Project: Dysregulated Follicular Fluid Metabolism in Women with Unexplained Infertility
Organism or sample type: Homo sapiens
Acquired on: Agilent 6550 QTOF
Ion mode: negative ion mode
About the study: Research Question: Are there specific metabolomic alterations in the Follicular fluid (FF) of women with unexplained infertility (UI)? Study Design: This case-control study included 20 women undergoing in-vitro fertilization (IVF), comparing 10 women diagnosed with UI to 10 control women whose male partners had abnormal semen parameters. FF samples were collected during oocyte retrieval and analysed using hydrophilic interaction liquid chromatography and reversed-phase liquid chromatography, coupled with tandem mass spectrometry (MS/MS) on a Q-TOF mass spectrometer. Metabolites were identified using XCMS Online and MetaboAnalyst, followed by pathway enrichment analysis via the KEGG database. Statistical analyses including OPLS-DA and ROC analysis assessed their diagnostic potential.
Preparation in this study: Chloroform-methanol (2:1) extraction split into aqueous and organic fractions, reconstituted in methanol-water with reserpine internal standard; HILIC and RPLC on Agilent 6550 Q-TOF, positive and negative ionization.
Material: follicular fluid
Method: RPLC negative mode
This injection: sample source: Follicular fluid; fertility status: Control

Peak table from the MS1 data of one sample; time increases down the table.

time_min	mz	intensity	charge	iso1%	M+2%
16.76	566.994	5.0e3	-	-	-
16.76	678.999	5.0e3	-	-	-
16.76	676.999	4.9e3	-	-	-
16.76	592.997	4.9e3	-	-	-
16.76	612.997	4.9e3	-	-	-
16.76	620.998	4.9e3	-	-	-
16.76	715.001	4.9e3	-	-	-
16.76	630.997	4.9e3	-	-	-
16.76	610.998	4.8e3	-	-	-
16.76	594.996	4.8e3	-	-	-
16.76	644.999	4.8e3	-	-	-
16.76	606.997	4.8e3	-	-	-
16.76	520.993	4.8e3	-	-	-
16.76	701.001	4.7e3	-	-	-
16.76	622.991	4.7e3	-	-	-
16.76	608.997	4.7e3	-	-	-
16.76	733.002	4.7e3	-	-	-
16.76	652.999	4.6e3	-	-	-
16.76	158.983	4.6e3	-	-	-
16.76	558.995	4.6e3	-	-	-
16.76	660.998	4.6e3	-	-	-
16.76	628.998	4.6e3	-	-	-
16.76	212.993	4.6e3	-	-	-
16.76	190.989	4.6e3	-	-	-
16.76	648.998	4.6e3	-	-	-
16.76	697.000	4.5e3	-	-	-
16.76	666.999	4.5e3	-	-	-
16.76	751.001	4.5e3	-	-	-
16.76	140.991	4.5e3	-	-	-
16.76	729.001	4.4e3	-	-	-
16.76	624.997	4.4e3	-	-	-
16.76	634.998	4.4e3	-	-	-
16.76	202.989	4.4e3	-	-	-
16.76	736.997	4.3e3	-	-	-
16.76	658.999	4.3e3	-	-	-
16.76	705.000	4.3e3	-	-	-
16.76	712.999	4.3e3	-	-	-
16.76	769.001	4.2e3	-	-	-
16.76	711.000	4.2e3	-	-	-
16.76	680.999	4.2e3	-	-	-
16.76	699.000	4.1e3	-	-	-
16.76	775.002	4.1e3	-	-	-
16.76	779.002	4.1e3	-	-	-
16.76	210.992	4.1e3	-	-	-
16.76	672.999	4.1e3	-	-	-
16.76	688.999	4.1e3	-	-	-
16.76	128.992	4.0e3	-	-	-
16.76	695.000	4.0e3	-	-	-
16.76	671.000	4.0e3	-	-	-
16.76	725.001	4.0e3	-	-	-
16.76	691.000	4.0e3	-	-	-
16.76	727.001	3.9e3	-	-	-
16.76	783.003	3.9e3	-	-	-
16.76	755.001	3.9e3	-	-	-
16.76	760.999	3.9e3	-	-	-
16.84	197.803	5.0e5	-	-	-
16.84	195.806	4.2e5	-	-	-
16.84	199.799	2.4e5	-	-	-
16.84	201.796	4.3e4	-	-	-
16.84	153.863	3.5e4	-	-	-
16.84	155.861	2.4e4	-	-	-
16.84	174.834	2.3e4	-	-	-
16.84	172.837	2.2e4	-	-	-
16.84	737.522	2.0e4	1	34	34
16.84	134.890	2.0e4	-	-	-
16.84	193.810	2.0e4	-	-	-
16.84	115.916	2.0e4	-	-	-
16.84	747.550	1.0e4	1	43	-
16.84	198.802	9.0e3	-	-	-
16.84	136.887	7.6e3	-	-	-
16.84	176.831	6.2e3	-	-	-
16.91	558.319	4.9e4	1	28	30
16.91	116.924	4.7e4	-	-	-
16.91	568.349	3.2e4	1	30	-
16.91	508.329	2.6e4	1	25	5
16.91	184.872	8.0e3	-	-	-
16.91	196.806	6.6e3	-	-	-
16.91	230.875	6.0e3	-	-	-
16.91	186.869	5.6e3	-	-	-
16.91	157.858	5.3e3	-	-	-
16.91	141.864	5.0e3	-	-	-
16.91	207.831	4.1e3	-	-	-
16.98	530.291	1.9e5	1	23	30
16.98	480.299	1.3e5	1	22	4
16.98	540.320	1.3e5	1	24	5
16.98	554.290	4.1e4	1	27	-
16.98	185.869	3.1e4	-	-	-
16.98	556.299	3.0e4	1	27	-
16.98	564.319	2.8e4	1	29	-
16.98	504.298	2.5e4	1	27	-
16.98	221.844	2.3e4	1	27	91
16.98	229.876	1.7e4	-	-	-
16.98	187.866	1.7e4	-	-	-
16.98	566.333	1.6e4	1	28	-
16.98	578.289	1.5e4	1	29	53
16.98	506.313	1.5e4	1	24	-
16.98	231.872	1.1e4	-	-	-
16.98	588.318	1.0e4	1	35	-
16.98	588.250	9.1e3	1	32	55
16.98	528.291	8.1e3	1	33	-
16.98	228.879	7.8e3	-	-	-
16.98	225.839	6.4e3	-	-	-
16.98	255.226	5.7e3	-	-	-
16.98	602.289	5.7e3	-	-	-
16.98	220.848	5.2e3	-	-	-
16.98	592.287	5.0e3	-	-	-
16.98	612.249	5.0e3	1	32	47
16.98	177.839	4.3e3	-	-	-
17.39	180.968	4.5e3	-	-	-
17.39	150.975	4.0e3	-	-	-
17.41	142.944	4.8e3	-	-	-
17.45	152.973	4.6e3	-	-	-
17.45	168.943	3.9e3	-	-	-
17.46	156.950	7.5e3	-	-	-
17.50	170.940	4.1e3	-	-	-
17.51	174.916	5.0e3	-	-	-
17.56	230.949	4.5e3	-	-	-
17.60	220.920	4.6e3	-	-	-
17.61	184.945	5.9e3	1	9	-
17.68	234.926	3.9e3	-	-	-
